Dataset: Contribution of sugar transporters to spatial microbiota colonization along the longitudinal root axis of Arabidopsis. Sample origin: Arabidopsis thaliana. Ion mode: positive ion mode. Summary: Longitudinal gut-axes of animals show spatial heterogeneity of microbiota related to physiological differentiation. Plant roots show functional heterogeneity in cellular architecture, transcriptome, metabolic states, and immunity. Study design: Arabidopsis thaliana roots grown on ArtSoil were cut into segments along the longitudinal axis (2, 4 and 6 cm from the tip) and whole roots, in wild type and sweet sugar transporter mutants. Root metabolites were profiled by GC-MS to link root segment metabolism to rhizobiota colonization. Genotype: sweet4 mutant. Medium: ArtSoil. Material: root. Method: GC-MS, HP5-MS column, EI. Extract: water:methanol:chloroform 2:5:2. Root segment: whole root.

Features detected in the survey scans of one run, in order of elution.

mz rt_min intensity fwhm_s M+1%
271.0 10.90 7.1e3 1 26
200.0 10.91 2.2e3 2 -
113.1 10.91 4.7e3 3 -
85.1 10.91 1.4e4 3 13
99.1 10.91 6.1e3 3 -
70.0 10.91 5.0e3 3 -
98.0 10.91 4.2e3 2 -
71.1 10.92 1.6e4 3 -
83.1 10.92 2.3e3 4 -
155.1 10.92 3.1e3 3 -
117.0 10.92 2.0e4 2 16
72.1 10.92 1.1e4 2 -
192.1 10.92 9.9e3 2 -
116.0 10.92 5.4e3 2 -
135.0 10.92 5.0e3 2 18
193.0 10.92 3.7e3 2 20
115.0 10.92 3.5e3 2 -
61.0 10.92 3.0e3 2 -
260.0 10.92 2.3e3 2 25
263.1 10.93 1.9e4 2 29
171.0 10.93 1.8e4 2 15
131.0 10.93 1.7e4 2 -
306.1 10.93 1.2e4 2 -
319.1 10.93 1.1e4 2 28
221.1 10.93 1.1e4 2 -
143.0 10.93 9.9e3 2 19
305.1 10.93 7.8e3 2 -
207.0 10.93 4.6e3 2 21
203.0 10.93 4.5e3 2 -
132.0 10.93 3.5e3 2 -
204.0 10.93 3.1e3 2 -
163.0 10.93 2.9e3 2 -
222.0 10.93 2.9e3 2 -
151.0 10.93 2.9e3 2 -
129.0 10.93 5.7e3 4 -
205.0 10.93 2.8e3 2 -
84.0 10.95 5.5e3 2 -
209.0 10.96 2.1e3 2 19
243.0 10.97 2.3e3 2 -
123.1 10.99 2.4e3 2 -
97.1 11.00 4.5e3 3 -
99.1 11.00 4.1e3 4 -
174.1 11.02 1.7e4 2 21
146.0 11.02 3.1e3 3 -
200.0 11.02 2.2e3 2 -
101.0 11.03 7.4e3 2 -
88.0 11.03 3.1e3 2 -
86.0 11.03 2.8e3 4 -
201.0 11.03 2.3e3 2 -
243.1 11.03 1.8e4 2 22
115.1 11.03 1.5e4 2 -
100.0 11.03 1.2e4 2 -
103.0 11.03 9.4e3 2 12
161.1 11.03 8.7e3 2 18
128.0 11.03 8.3e3 2 -
111.0 11.03 3.0e3 2 -
129.0 11.03 2.9e3 3 -
141.0 11.03 2.1e3 4 -
145.0 11.03 2.1e3 2 -
221.1 11.06 3.6e3 2 -
221.0 11.06 3.3e3 2 -
128.1 11.11 3.8e3 2 -
125.1 11.11 2.1e4 2 -
127.1 11.11 1.9e4 2 -
111.1 11.11 1.7e4 2 14
109.1 11.11 1.0e4 2 -
96.1 11.11 8.4e3 2 -
173.1 11.11 6.4e3 2 -
214.1 11.11 6.1e3 2 -
71.1 11.11 5.2e3 2 -
116.0 11.11 4.2e3 2 -
115.0 11.11 3.4e3 4 -
101.0 11.11 3.1e3 2 -
172.0 11.11 2.8e3 2 -
82.1 11.11 2.8e3 2 -
67.0 11.11 2.7e3 2 -
171.0 11.11 2.6e3 2 -
129.0 11.11 1.6e4 2 -
229.1 11.11 1.2e4 2 26
72.0 11.11 7.6e3 2 -
132.0 11.11 7.5e3 2 -
113.1 11.11 7.0e3 2 16
201.1 11.11 6.8e3 2 20
121.1 11.11 6.1e3 2 13
70.1 11.11 5.3e3 2 -
95.1 11.11 5.2e3 2 -
87.0 11.11 4.7e3 2 -
185.0 11.11 3.8e3 2 -
137.0 11.11 3.5e3 2 -
61.0 11.11 3.3e3 2 11
110.0 11.11 3.0e3 3 -
81.0 11.11 2.6e3 2 -
227.1 11.11 2.4e3 2 -
93.0 11.11 2.2e3 2 -
89.0 11.11 2.2e3 2 -
208.0 11.12 3.7e3 2 -
191.1 11.13 9.0e3 2 21
142.1 11.15 7.4e3 2 -
102.0 11.15 2.4e3 2 -
86.0 11.15 2.2e3 2 -
